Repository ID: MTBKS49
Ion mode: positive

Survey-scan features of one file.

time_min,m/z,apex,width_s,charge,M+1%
4.84,340.075,7.0e2,4,-,-
4.84,225.074,5.9e2,4,1,17
4.84,438.030,4.8e2,5,1,23
4.84,353.014,4.3e2,4,1,18
4.84,397.010,4.1e2,4,-,-
4.84,363.068,3.5e2,5,-,-
4.84,396.037,3.4e2,4,-,-
4.84,647.126,2.8e2,3,-,-
4.84,339.068,2.6e2,3,-,-
4.84,1075.169,2.4e2,3,1,76
4.85,498.254,2.6e3,4,1,40
4.91,182.189,4.8e2,4,1,18
4.91,737.086,1.4e3,3,-,-
4.91,397.002,1.2e3,3,1,21
4.91,739.086,6.4e2,3,1,38
4.91,363.067,2.4e2,3,-,-
4.93,574.033,1.2e3,3,1,27
4.94,350.112,1.2e3,3,1,23
4.94,114.032,9.6e2,3,-,-
4.94,160.041,3.3e2,3,1,14
4.94,179.038,2.8e2,4,-,-
4.94,119.053,2.0e2,4,-,-
4.95,178.027,1.3e3,2,-,-
4.95,279.958,5.4e2,3,-,-
4.95,206.989,3.6e2,3,2,24
4.95,281.955,2.9e2,3,1,15
4.95,180.032,2.9e2,4,1,9
4.95,456.987,2.3e2,3,-,-
4.95,161.952,2.1e2,4,-,-
4.95,200.018,2.0e2,3,-,-
5.00,1060.423,2.0e2,5,1,63
5.04,399.994,8.1e2,5,1,21
5.05,304.049,1.3e3,4,1,21
5.05,450.109,1.0e3,3,1,25
5.05,807.073,7.9e2,3,1,42
5.05,953.131,7.4e2,3,1,49
5.05,546.054,5.5e2,4,1,27
5.05,1401.236,3.3e2,3,-,-
5.05,1403.236,2.4e2,2,1,54
5.05,303.558,1.9e2,2,-,-
5.05,951.131,1.9e2,4,1,48
5.34,117.961,2.0e2,325,-,-
5.37,575.174,2.2e2,3,1,27
5.52,722.291,8.6e2,3,1,47
5.52,530.251,2.5e2,6,1,32
5.53,530.247,2.5e2,4,1,31
5.64,202.122,7.3e2,4,1,17
5.67,665.281,2.0e2,3,1,44
5.82,192.049,4.5e2,3,-,-
5.88,764.261,4.7e2,3,2,86
5.88,1471.618,2.0e2,3,1,67
5.89,737.306,8.0e3,4,1,31
5.89,544.261,2.4e3,4,1,36
5.89,734.292,1.1e3,4,1,63
5.89,530.248,7.9e2,4,1,29
5.89,396.607,7.7e2,4,2,48
5.89,758.292,6.1e2,4,1,40
5.89,193.047,5.5e2,4,1,18
5.89,397.607,3.9e2,4,2,52
5.89,750.286,3.7e2,4,1,65
5.89,768.298,3.4e2,4,1,48
5.89,207.063,2.7e2,4,-,-
5.89,774.261,2.6e2,4,1,48
5.89,784.293,2.3e2,4,1,47
5.89,752.299,2.2e2,4,1,37
5.90,706.296,1.5e3,4,1,44
5.93,635.273,2.3e2,3,1,42
5.97,355.115,2.7e2,3,1,24
5.97,325.104,2.5e2,4,1,23
6.23,750.323,3.9e2,5,1,45
6.32,690.301,6.0e2,3,1,37
6.32,397.039,2.3e2,3,-,-
6.40,545.221,6.1e2,4,1,31
6.40,601.142,2.4e2,4,-,-
6.76,674.309,2.1e2,4,1,44
6.89,273.073,3.3e2,4,1,21
7.09,163.037,3.7e2,4,1,12
7.47,277.239,1.9e2,5,1,21
7.48,220.168,2.9e2,5,-,-
7.52,220.080,5.6e2,5,1,16
7.70,115.964,3.9e2,450,-,-
8.19,477.227,2.0e3,12,1,36
8.30,235.099,2.6e2,10,-,-
8.30,234.092,1.3e3,9,-,-
8.30,236.095,2.2e2,10,-,-
9.08,482.169,1.9e2,23,-,-
9.11,481.668,3.5e2,23,1,36
9.49,316.284,2.0e2,21,-,-
9.89,100.507,5.2e2,544,-,-
9.93,318.300,3.0e2,28,1,26
10.02,337.235,2.2e2,27,-,-
10.05,253.215,2.1e2,19,-,-
10.27,253.216,2.0e2,9,-,-
10.48,518.326,3.9e2,18,-,-
11.00,456.676,2.2e2,23,-,-
11.19,478.294,1.9e2,19,1,34
11.26,520.341,4.4e2,20,-,-
11.33,111.018,4.2e2,7,-,-
11.85,454.293,2.2e2,30,-,-
11.92,496.340,6.7e2,30,1,30
12.34,335.257,3.4e2,36,1,28
12.57,112.016,2.0e2,19,-,-
12.67,149.023,2.4e2,28,1,11
13.30,639.282,2.6e2,25,-,-
13.30,655.279,2.2e2,25,1,55
13.56,513.357,3.5e2,18,-,-
13.61,607.258,3.1e2,17,1,42
14.04,279.230,2.0e2,14,-,-
14.16,615.408,4.3e2,15,-,-
14.18,600.416,8.4e2,8,1,44
14.18,599.413,6.7e2,13,-,-
14.18,633.415,5.3e2,13,1,48
14.18,581.407,2.1e2,12,1,46
14.19,616.413,5.0e2,13,-,-
14.19,634.416,2.6e2,8,-,-
14.20,617.420,5.3e2,13,1,39
14.20,581.404,2.0e2,4,1,47
14.22,801.481,2.3e2,16,-,-
14.24,817.476,2.2e2,24,-,-
14.33,431.255,2.5e2,50,-,-
14.36,655.277,5.6e2,12,1,41
14.38,337.272,5.5e2,50,-,-
14.40,653.264,2.6e2,12,-,-
14.44,449.266,2.1e2,50,-,-
14.53,799.464,3.2e2,10,1,55
14.53,637.269,2.0e2,11,-,-
14.55,597.419,2.4e2,8,-,-
14.63,617.420,3.5e2,11,-,-
14.64,599.412,3.8e2,12,-,-
14.64,616.413,3.1e2,17,-,-
14.65,615.409,2.8e2,12,-,-
14.65,600.416,2.7e2,10,-,-
14.68,262.226,2.4e3,10,2,52
14.68,743.438,5.5e2,10,1,47
14.68,541.389,3.8e2,10,1,38
14.69,263.250,2.0e3,13,-,-
14.69,262.844,2.1e2,8,-,-
14.70,263.738,7.9e2,8,1,30
14.70,262.950,7.7e2,7,1,17
14.70,263.081,6.7e2,10,3,56
14.70,264.262,5.2e2,11,-,-
14.70,277.242,3.3e2,12,-,-
14.70,222.183,2.4e2,11,1,16
14.70,559.399,2.2e2,10,1,43
14.71,262.637,7.6e2,10,-,-
14.71,264.078,5.8e2,8,3,52
14.71,263.628,4.6e2,7,-,-
14.72,221.174,5.0e2,11,-,-
14.72,615.414,2.8e2,9,-,-
14.73,264.196,1.9e2,9,-,-
14.74,220.165,1.1e3,12,-,-
14.74,261.243,4.6e2,12,-,-
14.74,799.463,3.6e2,9,1,50
14.74,292.229,2.2e2,11,-,-
14.82,282.272,1.4e3,7,-,-
14.93,609.272,6.1e2,9,1,43
14.96,659.238,2.4e2,13,-,-
14.96,677.200,2.3e2,11,1,52
14.97,643.259,5.2e2,14,1,44
14.99,1240.533,3.3e2,10,-,-
15.00,624.069,2.1e3,6,2,56
15.00,624.275,1.7e3,9,1,32
15.00,1257.535,4.5e2,8,1,78
15.00,1263.525,4.0e2,9,1,85
15.01,1241.537,9.0e3,8,1,75
15.01,623.281,6.4e3,10,-,-
15.01,687.270,7.7e2,9,1,40
15.01,623.857,5.5e2,8,-,-
15.01,703.265,4.5e2,9,1,45
15.01,689.282,3.0e2,7,1,42
15.01,652.256,2.1e2,10,-,-
15.02,622.257,1.3e4,8,-,-
15.02,621.994,6.2e3,7,-,-
15.02,622.862,5.3e3,7,-,-
15.02,621.860,5.2e3,6,-,-
15.02,623.045,2.2e3,5,-,-
15.02,623.562,1.7e3,7,-,-
15.02,653.265,1.4e3,9,1,48
15.02,669.260,1.2e3,9,1,49
15.02,637.270,1.0e3,10,1,42
15.02,671.275,9.0e2,9,1,41
15.02,635.256,3.7e2,10,-,-
15.02,624.779,3.7e2,8,-,-
15.02,651.252,2.0e2,10,-,-
15.03,620.262,3.0e3,12,-,-
15.03,655.279,6.7e2,9,1,40
15.03,796.526,4.9e2,9,1,48
15.03,802.480,4.4e2,8,-,-
15.03,636.262,4.1e2,10,-,-
15.03,991.561,3.7e2,12,1,59
15.03,817.455,2.4e2,9,1,53
15.03,619.255,2.0e2,9,-,-
15.04,689.286,3.2e2,7,-,-
15.04,1245.540,3.1e2,4,-,-
15.04,694.291,2.3e2,9,1,48
15.04,615.413,2.3e2,14,-,-
15.04,501.358,2.2e2,7,1,42
15.04,621.224,1.3e4,8,-,-
15.05,685.258,2.9e2,11,1,55
15.08,801.473,9.2e2,11,-,-
